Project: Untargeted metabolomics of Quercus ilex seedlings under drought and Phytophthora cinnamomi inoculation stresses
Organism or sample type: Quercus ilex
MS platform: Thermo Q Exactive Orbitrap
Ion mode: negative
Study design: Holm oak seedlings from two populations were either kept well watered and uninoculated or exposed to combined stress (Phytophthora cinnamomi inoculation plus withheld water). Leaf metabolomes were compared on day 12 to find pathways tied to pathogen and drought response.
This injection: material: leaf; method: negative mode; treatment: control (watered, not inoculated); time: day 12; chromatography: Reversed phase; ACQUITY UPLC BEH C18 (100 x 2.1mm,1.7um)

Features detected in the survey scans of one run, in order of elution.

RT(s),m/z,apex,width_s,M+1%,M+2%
404,263.129,1.7e6,3,-,-
404,393.176,1.5e6,4,-,-
404,461.164,1.3e6,4,-,-
404,557.223,1.3e6,4,27,-
404,341.100,8.0e5,3,-,-
404,533.223,7.8e5,7,27,23
404,561.254,6.8e5,4,-,-
404,423.159,6.3e5,3,-,-
404,449.203,4.0e6,4,27,-
404,509.223,3.2e6,5,27,-
404,593.187,1.4e6,3,33,-
404,513.197,1.3e6,7,31,-
404,421.208,1.2e6,5,-,-
404,467.192,1.1e6,7,32,-
404,585.349,9.6e5,15,36,-
404,487.182,9.0e5,6,24,-
404,429.154,8.9e5,4,-,-
404,367.152,8.5e5,5,-,-
404,463.255,8.4e5,9,26,-
404,131.944,7.8e5,13,-,-
404,254.926,7.4e5,13,-,-
404,573.234,7.0e5,6,-,-
404,429.213,6.5e5,3,-,-
404,599.234,6.3e5,7,-,-
405,384.935,3.7e6,15,7,-
405,110.976,3.0e6,10,-,-
405,503.177,2.9e6,3,20,-
405,517.228,2.6e6,7,26,-
405,535.238,2.0e6,6,25,-
405,629.258,2.0e6,3,-,-
405,597.125,1.6e6,4,-,-
405,551.177,1.3e6,3,-,-
405,473.203,1.0e6,5,27,-
405,379.187,9.8e5,6,-,-
405,663.232,9.0e5,2,-,-
405,471.129,7.7e5,4,-,-
405,541.228,6.2e5,7,-,-
405,581.281,5.9e5,4,-,-
405,531.172,5.2e5,3,-,-
405,713.263,5.1e5,6,-,-
406,415.197,3.4e6,4,22,-
406,495.162,3.0e6,3,-,-
406,585.180,2.9e6,3,27,-
406,553.229,2.4e6,4,35,-
406,581.186,2.3e6,4,28,-
406,531.206,1.4e6,6,21,-
406,483.185,1.4e6,5,-,-
406,493.208,1.3e6,4,21,-
406,489.177,1.2e6,3,-,-
406,485.164,1.0e6,5,-,-
406,533.260,9.5e5,4,30,-
406,569.164,9.0e5,2,-,-
406,598.418,7.7e5,3,-,-
406,455.171,7.3e5,3,-,-
406,557.186,7.1e5,5,-,-
406,431.156,6.8e5,3,-,-
406,471.186,6.2e5,2,-,-
406,509.242,6.2e5,4,-,-
406,443.229,5.7e5,9,34,-
407,511.239,4.1e6,4,23,-
407,579.227,1.8e6,5,22,-
407,553.286,1.7e6,2,-,-
407,643.239,1.3e6,4,31,-
407,621.216,7.0e5,4,-,-
407,585.158,6.5e5,3,-,-
407,462.243,6.3e5,10,-,-
408,471.166,3.1e6,4,26,-
408,922.532,2.7e6,6,67,25
408,591.227,1.6e6,4,29,-
408,293.049,1.3e6,7,-,-
408,387.166,8.1e5,3,-,-
408,515.192,7.3e5,3,-,-
408,525.197,6.4e5,5,-,-
408,377.290,5.4e5,5,-,-
408,317.160,5.2e5,3,-,-
408,701.375,5.1e5,4,-,-
408,908.517,1.9e6,4,68,21
408,853.576,1.7e6,4,-,-
408,93.069,1.4e6,3,-,-
408,93.067,1.2e6,3,-,-
408,790.579,1.1e6,3,51,-
408,972.561,7.8e5,3,-,-
408,902.564,6.5e5,4,44,-
408,517.262,6.2e5,6,-,-
408,190.014,5.1e5,26,-,-
409,549.255,5.1e6,6,28,-
409,501.177,2.7e6,4,-,-
409,185.118,2.1e6,4,-,-
409,589.248,1.8e6,4,25,-
409,92.955,1.7e6,3,-,-
409,511.218,8.4e5,4,27,-
409,489.104,6.9e5,4,-,-
409,657.236,5.4e5,3,-,-
409,649.248,5.3e5,3,-,-
410,199.097,4.1e6,4,10,-
410,613.228,1.2e6,4,-,-
410,498.169,6.9e5,7,-,-
410,457.171,6.1e5,3,-,-
410,619.237,5.7e5,3,-,-
410,213.113,5.4e5,3,-,-
